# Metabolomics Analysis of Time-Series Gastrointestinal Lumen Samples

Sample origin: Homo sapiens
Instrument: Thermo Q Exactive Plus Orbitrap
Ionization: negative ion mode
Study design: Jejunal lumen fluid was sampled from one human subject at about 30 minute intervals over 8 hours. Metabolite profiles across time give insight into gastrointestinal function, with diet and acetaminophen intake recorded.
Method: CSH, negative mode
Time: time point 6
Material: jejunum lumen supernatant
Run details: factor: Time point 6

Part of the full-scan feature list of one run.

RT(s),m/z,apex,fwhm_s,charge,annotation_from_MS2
110,212.133,9.9e5,8,-,
111,212.127,8.1e5,4,-,
112,141.015,4.0e6,16,-,
112,154.946,2.2e6,4,-,
113,212.129,1.3e6,4,1,
114,241.216,7.3e5,3,1,
116,279.232,1.4e8,3,1,
116,361.235,3.1e6,4,1,
116,375.219,2.6e6,3,1,
116,301.216,1.1e6,4,1,
116,453.196,8.0e5,4,1,
116,141.000,7.6e5,10,-,
116,379.210,7.4e5,3,1,
117,212.015,1.1e6,3,-,
120,141.015,4.1e6,4,-,
120,329.247,1.3e6,3,1,
125,141.015,4.0e6,5,-,
125,214.080,7.8e5,4,-,
125,399.273,8.0e5,3,1,
125,413.289,5.6e6,3,1,
125,389.245,2.6e6,3,1,
127,154.946,2.3e6,9,-,
127,141.000,6.9e5,13,-,
130,141.015,4.3e6,2,-,
130,154.946,2.7e6,6,-,
130,172.956,4.1e6,139,-,C7H3Cl2O-
131,582.376,6.0e6,4,1,LPC 18:0; C26H54NO7P [M+CH3COO]-
131,212.015,1.1e6,1,1,
132,212.018,1.4e6,23,1,
132,413.289,9.6e5,3,1,
133,212.132,1.3e6,3,-,
133,305.247,8.6e6,3,1,
133,480.308,2.3e6,3,1,
134,406.321,6.9e5,3,1,
139,212.083,2.1e6,2,-,
140,212.019,1.3e6,4,1,
140,340.253,6.7e5,4,1,
140,258.251,2.5e7,3,1,
141,255.232,1.1e8,3,1,
141,351.219,2.2e6,3,1,
